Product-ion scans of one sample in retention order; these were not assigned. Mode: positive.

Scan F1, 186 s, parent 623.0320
[623.0315, 8274]; [558.0150, 3334]; [541.0063, 988]; [540.0042, 10000]; [477.9857, 3993]; [475.9895, 2298]; [457.9796, 654]; [455.9829, 2074]; [415.9664, 1500]; [413.9709, 1599]; [395.9602, 509]; [393.9642, 2607]; [391.9680, 339]; [373.9563, 461]; [353.9467, 465]; [352.9364, 369]; [351.9517, 1110]; [333.9398, 454]; [331.9446, 1397]; [329.9483, 483]; [311.9373, 412]; [309.9411, 360]; [291.9271, 443]; [290.9162, 470]; [289.9315, 687]; [287.9361, 513]; [269.9243, 533]; [125.9685, 406]

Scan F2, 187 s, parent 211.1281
[211.1283, 7832]; [198.1161, 465]; [197.1097, 446]; [194.1025, 1149]; [183.1307, 3184]; [168.1191, 496]; [167.0022, 471]; [166.1016, 578]; [155.1313, 1282]; [155.0569, 867]; [154.0529, 10000]; [153.0459, 647]; [148.9919, 565]; [139.1124, 792]; [138.1061, 6514]; [137.0513, 477]; [130.9781, 861]; [127.0613, 867]; [126.1059, 521]; [123.0001, 961]; [116.9899, 591]; [114.0666, 3486]; [112.0042, 1181]; [110.0408, 967]; [98.0341, 8198]; [92.9938, 848]; [86.0695, 2362]; [83.9890, 716]; [82.9521, 471]; [72.0149, 666]; [71.0400, 440]; [70.0357, 7925]; [68.0192, 547]

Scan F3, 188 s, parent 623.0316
[623.0320, 8589]; [559.0180, 339]; [558.0153, 3251]; [541.0071, 906]; [540.0038, 10000]; [478.9850, 418]; [477.9854, 3862]; [475.9896, 2375]; [457.9786, 633]; [455.9830, 2143]; [415.9662, 1397]; [413.9709, 1621]; [395.9590, 476]; [393.9640, 2363]; [373.9554, 465]; [353.9469, 470]; [351.9519, 931]; [333.9415, 393]; [331.9446, 1267]; [329.9492, 386]; [311.9370, 352]; [291.9268, 446]; [290.9162, 461]; [289.9318, 696]; [287.9360, 420]; [269.9247, 553]; [125.9684, 374]

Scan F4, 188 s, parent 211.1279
[211.1277, 5269]; [197.1137, 513]; [194.0986, 1044]; [183.1301, 3237]; [167.1337, 673]; [167.0063, 655]; [166.1048, 958]; [155.1342, 1649]; [154.0533, 10000]; [153.0441, 1940]; [152.0497, 463]; [140.1204, 482]; [139.1079, 624]; [138.1054, 7451]; [137.0472, 513]; [135.0704, 587]; [135.0022, 982]; [130.9803, 494]; [123.0005, 1168]; [116.9893, 661]; [115.0693, 500]; [114.0669, 3762]; [112.0054, 797]; [111.0675, 445]; [104.9880, 500]; [99.0365, 525]; [98.9490, 420]; [98.0345, 6709]; [92.9932, 1328]; [86.0698, 1508]; [70.0356, 7388]

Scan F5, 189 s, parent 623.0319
[623.0312, 8843]; [559.0172, 356]; [558.0149, 3275]; [541.0069, 934]; [540.0032, 10000]; [478.9828, 380]; [477.9851, 3832]; [475.9892, 2350]; [457.9791, 716]; [455.9828, 1999]; [415.9661, 1437]; [413.9710, 1587]; [395.9598, 445]; [393.9638, 2350]; [373.9564, 506]; [353.9469, 532]; [351.9504, 981]; [333.9391, 412]; [331.9442, 1271]; [329.9478, 433]; [311.9379, 371]; [291.9268, 439]; [290.9164, 428]; [289.9317, 781]; [287.9358, 475]; [274.9194, 379]; [269.9243, 570]; [125.9685, 363]

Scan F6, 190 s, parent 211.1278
[211.1284, 8545]; [197.1136, 1134]; [194.1003, 1111]; [183.1308, 4275]; [166.1017, 1188]; [165.1218, 567]; [155.1326, 1272]; [155.0586, 1678]; [154.0538, 10000]; [153.0462, 2788]; [150.9562, 728]; [139.1119, 889]; [138.1056, 9248]; [137.0484, 743]; [135.0017, 1088]; [130.9791, 1142]; [127.0635, 1265]; [122.9987, 866]; [116.9885, 759]; [114.0682, 3242]; [112.0017, 1050]; [110.0474, 1417]; [109.0630, 651]; [104.9874, 621]; [98.9504, 552]; [98.0343, 9341]; [92.9943, 935]; [91.0278, 713]; [86.0693, 2338]; [72.0517, 713]; [72.0153, 1517]; [70.0360, 7266]; [68.0211, 674]

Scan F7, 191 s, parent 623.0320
[623.0314, 8661]; [559.0181, 374]; [558.0152, 3416]; [541.0059, 947]; [540.0038, 10000]; [478.9815, 445]; [477.9849, 3981]; [475.9894, 2439]; [457.9792, 711]; [455.9821, 2167]; [415.9665, 1449]; [413.9713, 1589]; [411.9743, 366]; [395.9602, 431]; [393.9639, 2657]; [391.9687, 396]; [373.9571, 518]; [353.9477, 502]; [351.9514, 1023]; [349.9550, 348]; [333.9404, 454]; [331.9441, 1344]; [329.9488, 467]; [311.9384, 393]; [291.9270, 476]; [290.9148, 532]; [289.9322, 866]; [287.9362, 528]; [269.9243, 620]; [125.9683, 399]

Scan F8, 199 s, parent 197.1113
[197.1132, 2358]; [180.0872, 793]; [169.1147, 1812]; [154.0528, 10000]; [153.1174, 391]; [153.0462, 2639]; [152.0842, 632]; [150.9479, 2085]; [148.9917, 1000]; [141.1155, 1710]; [137.0493, 442]; [136.9977, 531]; [134.9750, 581]; [132.9363, 1682]; [130.9797, 682]; [126.0204, 609]; [124.9948, 1890]; [124.0891, 4717]; [116.9616, 760]; [114.9241, 470]; [112.9652, 408]; [112.0032, 436]; [110.0478, 1017]; [100.0501, 1274]; [98.9501, 1353]; [98.0343, 4426]; [92.9941, 766]; [72.0517, 1582]; [70.9284, 386]; [70.0362, 4282]

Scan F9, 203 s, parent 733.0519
[697.9987, 533]; [645.0122, 518]; [644.0082, 3914]; [641.0074, 422]; [624.0331, 353]; [623.0306, 1344]; [622.0288, 10000]; [602.0201, 1432]; [397.0239, 533]; [386.0149, 1411]; [377.0092, 5444]; [167.0037, 1971]; [148.9914, 3853]; [130.9792, 4883]; [112.9662, 561]

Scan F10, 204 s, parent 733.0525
[645.0128, 469]; [644.0115, 3962]; [641.0026, 486]; [624.0285, 311]; [623.0321, 1338]; [622.0282, 10000]; [602.0200, 972]; [397.0225, 622]; [386.0134, 1135]; [377.0086, 4373]; [223.0332, 447]; [167.0046, 1378]; [155.0605, 361]; [148.9907, 3511]; [130.9790, 4375]; [115.0131, 325]; [112.9658, 349]

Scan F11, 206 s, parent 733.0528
[697.9949, 308]; [645.0097, 637]; [644.0116, 3748]; [641.0054, 552]; [623.0321, 1506]; [622.0278, 10000]; [602.0196, 1005]; [397.0207, 340]; [386.0173, 1082]; [377.0093, 4714]; [167.0030, 1428]; [150.9863, 313]; [148.9915, 2661]; [130.9787, 4199]; [127.0632, 396]; [115.0117, 367]; [112.9655, 329]

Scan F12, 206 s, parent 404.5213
[393.9629, 2107]; [347.1496, 1426]; [329.1331, 1447]; [211.1276, 3699]; [197.1095, 1653]; [195.0956, 1405]; [187.9818, 1549]; [183.1385, 1921]; [167.0036, 2128]; [164.9655, 10000]; [148.9909, 8306]; [130.9792, 3967]

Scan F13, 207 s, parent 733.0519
[697.9922, 368]; [645.0135, 712]; [644.0109, 4485]; [623.0302, 1693]; [622.0278, 10000]; [602.0247, 1459]; [397.0257, 860]; [386.0144, 1715]; [377.0092, 5542]; [376.6921, 382]; [263.1257, 344]; [171.0562, 355]; [167.0027, 2029]; [155.0606, 340]; [148.9907, 3081]; [130.9786, 4194]; [129.0804, 320]; [120.0586, 372]; [112.9652, 353]

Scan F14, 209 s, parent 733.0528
[698.0027, 337]; [645.0172, 498]; [644.0104, 4297]; [641.0027, 627]; [623.0328, 1709]; [622.0297, 10000]; [602.0237, 1115]; [397.0201, 417]; [386.0130, 1101]; [377.0081, 5293]; [223.0309, 502]; [171.0562, 324]; [167.0025, 1876]; [148.9915, 2917]; [131.9827, 318]; [130.9784, 4456]; [115.0114, 320]; [112.9661, 330]; [70.0356, 485]

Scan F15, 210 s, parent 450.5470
[413.9719, 1041]; [257.0938, 778]; [223.0331, 3796]; [205.0216, 7783]; [191.0095, 1146]; [187.0107, 4111]; [169.0802, 726]; [169.0010, 1041]; [167.0048, 3606]; [164.9641, 726]; [148.9907, 5068]; [130.9790, 10000]; [112.9639, 1461]; [110.0471, 704]; [100.9691, 915]; [82.9522, 947]

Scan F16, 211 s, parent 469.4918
[467.2242, 1211]; [389.2088, 1730]; [377.0078, 2371]; [326.1659, 1592]; [266.1557, 1505]; [263.1248, 6729]; [231.1073, 2561]; [226.1406, 2457]; [223.0314, 5796]; [217.1159, 1782]; [213.0717, 1263]; [197.1109, 1799]; [184.9763, 1194]; [181.0798, 1194]; [169.1142, 2612]; [167.0036, 2803]; [166.9593, 1575]; [148.9907, 10000]; [136.0545, 2629]; [130.9781, 9463]; [130.0792, 1159]; [129.0801, 3755]; [120.0585, 4688]; [115.0642, 1886]; [110.0457, 6470]; [102.0262, 2318]; [84.0541, 3582]; [84.0176, 1799]; [70.0358, 4187]

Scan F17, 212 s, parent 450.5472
[405.0250, 1617]; [377.0107, 787]; [223.0347, 5615]; [209.0182, 1224]; [205.0208, 10000]; [187.0104, 5781]; [167.0057, 2644]; [148.9901, 6294]; [130.9787, 5649]; [129.0783, 1573]; [116.0487, 776]; [110.0485, 776]; [86.0321, 1027]; [84.0537, 1224]; [70.0356, 896]

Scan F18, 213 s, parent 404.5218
[329.1328, 1769]; [237.0571, 1586]; [211.1262, 3660]; [197.1123, 1483]; [187.9845, 1342]; [182.9739, 2399]; [177.0123, 1849]; [167.0038, 2744]; [166.9589, 1423]; [164.9644, 10000]; [148.9910, 3354]; [134.9565, 1483]; [130.9799, 5244]; [110.0493, 1483]; [102.9226, 1605]

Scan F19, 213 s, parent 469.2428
[469.2470, 1437]; [435.7324, 2600]; [429.2149, 1255]; [389.2116, 1218]; [386.0160, 1637]; [377.0077, 2200]; [372.2046, 1509]; [371.2002, 2000]; [326.1595, 1472]; [267.0973, 1654]; [266.1499, 3018]; [263.1250, 3965]; [261.1043, 1273]; [259.0157, 1637]; [231.1081, 3145]; [227.1469, 1237]; [226.1394, 4456]; [223.0346, 3328]; [218.1234, 1364]; [217.1154, 1437]; [197.1106, 1654]; [184.9697, 1292]; [183.1261, 1237]; [169.1136, 2690]; [167.0027, 6929]; [150.9873, 2200]; [148.9906, 10000]; [136.0525, 3018]; [130.9792, 9854]; [129.0801, 7236]; [120.0583, 3181]; [116.0456, 1527]; [112.9681, 1345]; [110.0468, 1490]; [84.0536, 2418]; [70.0367, 5747]

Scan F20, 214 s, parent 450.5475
[393.9672, 1201]; [316.9659, 987]; [223.0348, 6006]; [206.0277, 797]; [205.0213, 10000]; [191.0042, 868]; [187.0107, 3674]; [168.9999, 999]; [167.0029, 4553]; [148.9912, 5186]; [130.9789, 7407]; [129.0784, 1035]; [70.0346, 1225]

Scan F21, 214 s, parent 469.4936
[377.1802, 1389]; [377.0019, 3572]; [326.1619, 1310]; [283.1769, 1389]; [266.1485, 2163]; [263.1264, 4326]; [249.1197, 1389]; [245.1178, 2043]; [243.0368, 1428]; [231.1100, 4265]; [227.1441, 1647]; [226.1400, 2559]; [223.0338, 5732]; [217.1168, 4683]; [197.1098, 1786]; [184.9740, 1567]; [183.1301, 1766]; [167.0040, 4583]; [149.9917, 1349]; [148.9913, 9268]; [136.0530, 5815]; [130.9779, 10000]; [130.0827, 1389]; [129.0813, 4583]; [120.0551, 2202]; [119.0258, 1508]; [116.0476, 2421]; [115.0612, 2024]; [110.0469, 4326]; [84.0537, 2281]; [84.0167, 2084]; [70.0369, 6924]

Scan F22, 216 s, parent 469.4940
[411.7259, 1067]; [396.1962, 958]; [389.2124, 1122]; [377.0085, 1492]; [376.6896, 944]; [326.1605, 1177]; [266.1470, 2668]; [263.1289, 4404]; [259.0200, 999]; [254.1400, 2367]; [245.1150, 999]; [231.1084, 1915]; [226.1377, 2517]; [223.0313, 1847]; [217.1176, 1902]; [195.0917, 1313]; [186.1043, 930]; [184.9692, 2189]; [167.0028, 3982]; [166.0650, 1628]; [150.9866, 1395]; [148.9910, 10000]; [137.0550, 930]; [136.9936, 944]; [136.0568, 1573]; [130.9798, 9355]; [129.0785, 2449]; [120.0560, 3147]; [119.0244, 999]; [115.0634, 903]; [112.9640, 1354]; [110.0467, 3269]; [103.0294, 1149]; [102.0290, 2339]; [84.0546, 3379]; [70.0354, 3433]

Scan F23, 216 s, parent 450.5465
[405.0255, 2124]; [223.0331, 5894]; [211.1292, 1171]; [209.0164, 1401]; [205.0214, 10000]; [191.0092, 1503]; [188.0156, 1113]; [187.0098, 7271]; [167.0040, 3352]; [148.9905, 8701]; [130.9796, 8267]; [129.0791, 1864]; [112.9666, 997]; [84.0527, 1214]

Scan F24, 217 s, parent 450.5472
[259.0162, 1726]; [224.0365, 1527]; [223.0345, 7236]; [211.1263, 1581]; [206.0250, 1726]; [205.0217, 10000]; [187.0098, 7290]; [167.0038, 3120]; [148.9914, 7383]; [130.9785, 9189]; [116.9619, 956]; [112.9674, 2338]

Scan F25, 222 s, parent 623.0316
[623.0309, 9017]; [559.0193, 356]; [558.0151, 3214]; [541.0074, 960]; [540.0037, 10000]; [477.9852, 3987]; [475.9897, 2343]; [457.9783, 635]; [455.9826, 2176]; [415.9660, 1333]; [413.9706, 1690]; [395.9591, 498]; [393.9641, 2405]; [373.9554, 448]; [353.9478, 545]; [351.9511, 967]; [333.9398, 438]; [331.9444, 1281]; [329.9489, 452]; [311.9362, 353]; [291.9277, 425]; [290.9155, 460]; [289.9313, 812]; [287.9366, 447]; [274.9204, 372]; [269.9242, 587]; [125.9683, 448]

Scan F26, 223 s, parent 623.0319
[623.0317, 9088]; [559.0191, 378]; [558.0152, 3278]; [541.0060, 1005]; [540.0039, 10000]; [478.9823, 356]; [477.9859, 3824]; [475.9892, 2417]; [457.9781, 671]; [455.9827, 2062]; [415.9666, 1396]; [413.9702, 1660]; [411.9745, 355]; [395.9608, 470]; [393.9646, 2609]; [373.9556, 436]; [353.9474, 464]; [351.9512, 1066]; [333.9408, 457]; [331.9446, 1493]; [329.9489, 482]; [311.9383, 417]; [309.9413, 399]; [291.9262, 486]; [290.9164, 517]; [289.9318, 968]; [287.9362, 484]; [274.9196, 360]; [269.9250, 559]; [125.9686, 468]

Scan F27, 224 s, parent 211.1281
[211.1272, 6030]; [209.1105, 506]; [194.1008, 446]; [183.1304, 2588]; [167.1353, 1196]; [167.0033, 720]; [155.1337, 1838]; [155.0592, 500]; [154.0520, 10000]; [153.0445, 1517]; [150.9486, 595]; [148.9920, 857]; [140.1209, 482]; [138.1054, 7886]; [137.0488, 654]; [130.9783, 637]; [127.0678, 541]; [122.9997, 696]; [117.9937, 405]; [114.0674, 3706]; [112.0040, 958]; [99.0371, 488]; [98.0338, 5005]; [95.0465, 440]; [92.9936, 732]; [86.0696, 2141]; [72.0157, 1433]; [70.0358, 6646]

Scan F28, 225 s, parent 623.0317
[623.0309, 8988]; [558.0149, 3436]; [541.0048, 991]; [540.0034, 10000]; [478.9842, 387]; [477.9850, 3966]; [475.9892, 2247]; [457.9785, 667]; [455.9830, 2092]; [415.9666, 1439]; [413.9707, 1586]; [395.9590, 407]; [393.9637, 2532]; [391.9687, 356]; [373.9571, 510]; [353.9467, 517]; [351.9514, 969]; [333.9401, 394]; [331.9438, 1464]; [329.9475, 416]; [311.9370, 361]; [291.9273, 497]; [290.9161, 556]; [289.9313, 774]; [287.9366, 444]; [269.9239, 510]; [125.9687, 391]

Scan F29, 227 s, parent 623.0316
[623.0314, 8379]; [559.0171, 338]; [558.0153, 3409]; [541.0060, 872]; [540.0035, 10000]; [478.9815, 364]; [477.9849, 3973]; [475.9894, 2389]; [457.9783, 683]; [455.9825, 2165]; [415.9660, 1340]; [413.9706, 1531]; [395.9587, 451]; [393.9637, 2426]; [391.9698, 392]; [373.9563, 477]; [353.9468, 473]; [352.9375, 360]; [351.9513, 894]; [333.9395, 422]; [331.9441, 1377]; [329.9488, 477]; [291.9273, 377]; [290.9166, 465]; [289.9316, 861]; [287.9364, 517]; [269.9237, 456]; [125.9680, 436]

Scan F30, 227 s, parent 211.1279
[211.1271, 7910]; [209.1140, 1025]; [194.1038, 1055]; [183.1311, 4185]; [167.1335, 801]; [166.1036, 894]; [155.1359, 1294]; [155.0570, 547]; [154.0536, 10000]; [153.0459, 1294]; [148.9920, 508]; [138.1056, 8916]; [137.0508, 532]; [130.9780, 717]; [127.0623, 601]; [125.0482, 717]; [122.9998, 1025]; [114.0669, 3445]; [112.0022, 870]; [110.0377, 825]; [104.9899, 524]; [98.0342, 8110]; [92.9955, 685]; [86.0685, 2411]; [72.0151, 1417]; [70.0359, 8052]

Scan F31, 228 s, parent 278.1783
[278.1778, 3032]; [234.1214, 735]; [233.1175, 6753]; [231.1016, 528]; [219.0967, 1020]; [218.0931, 7109]; [217.0853, 1387]; [216.0769, 362]; [207.0993, 469]; [206.0872, 866]; [205.0840, 5718]; [204.0762, 3362]; [203.0688, 3745]; [202.0610, 327]; [193.0827, 1647]; [192.0736, 2595]; [191.0679, 10000]; [190.0599, 744]; [180.0702, 405]; [179.0666, 3740]; [178.0590, 3210]; [156.0682, 392]; [155.0649, 4077]; [153.0491, 470]; [141.0484, 1025]; [129.0469, 2551]; [128.0391, 371]; [118.0494, 567]; [117.0459, 6768]; [115.0300, 1516]; [106.0485, 384]; [105.0447, 5762]; [103.0289, 489]; [92.0306, 366]; [91.0274, 4973]; [84.0535, 671]

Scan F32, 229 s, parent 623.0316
[623.0312, 9455]; [558.0148, 3269]; [541.0054, 876]; [540.0041, 10000]; [478.9824, 444]; [477.9855, 3737]; [475.9901, 2113]; [457.9799, 605]; [455.9831, 1873]; [415.9663, 1405]; [413.9707, 1463]; [395.9608, 402]; [393.9643, 2328]; [373.9565, 404]; [353.9474, 456]; [351.9517, 934]; [333.9395, 397]; [331.9440, 1255]; [329.9488, 387]; [290.9166, 428]; [289.9324, 707]; [287.9358, 444]; [269.9245, 473]

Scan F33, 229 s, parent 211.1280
[211.1273, 5864]; [194.0984, 873]; [183.1310, 2820]; [172.9327, 467]; [166.1046, 540]; [165.1149, 367]; [155.1317, 829]; [155.0589, 551]; [154.0531, 10000]; [153.0459, 2191]; [148.9913, 517]; [139.1091, 456]; [138.1058, 4277]; [137.0485, 562]; [135.0033, 490]; [130.9789, 790]; [128.0637, 439]; [127.0638, 512]; [124.0580, 434]; [123.0038, 373]; [122.0598, 445]; [114.0668, 3682]; [112.0041, 679]; [110.0348, 729]; [104.9870, 595]; [98.9499, 573]; [98.0339, 6133]; [92.9948, 895]; [86.0698, 1135]; [84.0525, 484]; [72.0156, 1218]; [70.0356, 6528]

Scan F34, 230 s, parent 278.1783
[278.1780, 2399]; [234.1207, 817]; [233.1178, 6284]; [231.1024, 432]; [219.0966, 1024]; [218.0934, 6777]; [217.0856, 1307]; [216.0772, 335]; [207.0984, 352]; [206.0881, 663]; [205.0843, 5503]; [204.0760, 3350]; [203.0689, 3511]; [193.0829, 1592]; [192.0735, 2756]; [191.0680, 10000]; [190.0591, 730]; [180.0708, 447]; [179.0667, 3499]; [178.0591, 3052]; [165.0500, 355]; [156.0684, 358]; [155.0651, 3740]; [153.0496, 549]; [141.0479, 1016]; [129.0472, 2469]; [118.0493, 505]; [117.0460, 6562]; [115.0300, 1470]; [106.0480, 358]; [105.0447, 5425]; [103.0289, 612]; [92.0311, 332]; [91.0277, 5293]; [84.0537, 709]

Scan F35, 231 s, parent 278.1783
[278.1782, 2803]; [234.1206, 816]; [233.1174, 6328]; [231.1007, 623]; [219.0961, 1090]; [218.0935, 7271]; [217.0860, 1561]; [216.0778, 364]; [207.0993, 459]; [206.0871, 715]; [205.0841, 5474]; [204.0757, 3381]; [203.0686, 3745]; [202.0623, 331]; [193.0826, 1561]; [192.0738, 2637]; [191.0676, 10000]; [190.0596, 923]; [180.0688, 422]; [179.0665, 3274]; [178.0588, 3269]; [156.0677, 382]; [155.0655, 4714]; [153.0491, 355]; [141.0479, 991]; [129.0472, 2347]; [118.0497, 484]; [117.0460, 7002]; [115.0301, 1727]; [106.0479, 431]; [105.0449, 6646]; [103.0289, 618]; [92.0310, 313]; [91.0274, 5820]; [84.0527, 720]

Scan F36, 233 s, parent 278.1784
[278.1810, 2008]; [234.1217, 1028]; [233.1170, 5239]; [231.1034, 425]; [219.0947, 595]; [218.0934, 5967]; [217.0856, 1476]; [207.0975, 428]; [206.0897, 713]; [205.0843, 5703]; [204.0774, 3137]; [203.0690, 3096]; [202.0624, 348]; [193.0818, 1462]; [192.0735, 2346]; [191.0680, 10000]; [190.0607, 627]; [180.0714, 573]; [179.0672, 3372]; [178.0592, 3276]; [155.0651, 3130]; [153.0515, 380]; [148.9928, 553]; [141.0506, 405]; [130.9788, 363]; [129.0478, 2123]; [118.0492, 435]; [117.0458, 6016]; [115.0302, 1808]; [106.0476, 327]; [105.0445, 5020]; [103.0288, 723]; [91.0277, 4856]; [84.0522, 698]

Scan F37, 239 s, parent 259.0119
[197.1088, 917]; [185.0155, 583]; [177.0134, 498]; [168.9576, 633]; [167.0032, 2859]; [166.9594, 704]; [156.9941, 548]; [155.0126, 640]; [152.9902, 469]; [148.9911, 8833]; [131.9822, 662]; [130.9789, 10000]; [116.9625, 2681]; [112.9663, 1180]; [110.0466, 519]; [100.9642, 640]; [98.9501, 4453]

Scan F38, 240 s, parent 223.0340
[208.9960, 10000]; [207.0168, 5503]; [190.9830, 6704]; [169.0159, 1615]; [148.9918, 2866]; [130.9790, 5801]; [116.9588, 1565]; [112.9667, 1334]

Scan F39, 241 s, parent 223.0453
[214.9688, 518]; [210.9929, 1214]; [209.9951, 1403]; [208.9952, 10000]; [208.0153, 595]; [207.0157, 5684]; [196.9589, 1194]; [194.9782, 474]; [192.9788, 390]; [191.9843, 769]; [190.9834, 7578]; [189.0033, 610]; [180.9599, 330]; [169.0158, 873]; [164.9685, 477]; [151.0047, 769]; [148.9901, 332]; [130.9789, 613]; [91.0305, 431]; [73.0187, 558]

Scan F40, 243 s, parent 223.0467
[214.9693, 648]; [210.9920, 969]; [209.9950, 1006]; [208.9955, 10000]; [208.0157, 484]; [207.0155, 5776]; [198.9769, 440]; [196.9562, 490]; [192.9808, 411]; [191.9828, 1143]; [190.9828, 5552]; [189.0008, 384]; [178.9481, 340]; [170.9956, 438]; [169.0141, 1199]; [151.0034, 903]; [148.9907, 905]; [130.9758, 433]; [98.9492, 387]; [73.0172, 577]

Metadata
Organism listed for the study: Skin microbe isolates
Instrument: impact HD
Extract: SPE HLB, 100% MeOH elution
Material: culture extract of skin isolate
Setting: human skin isolate
Medium: TSB
Project: Human Skin Microbiome Isolates
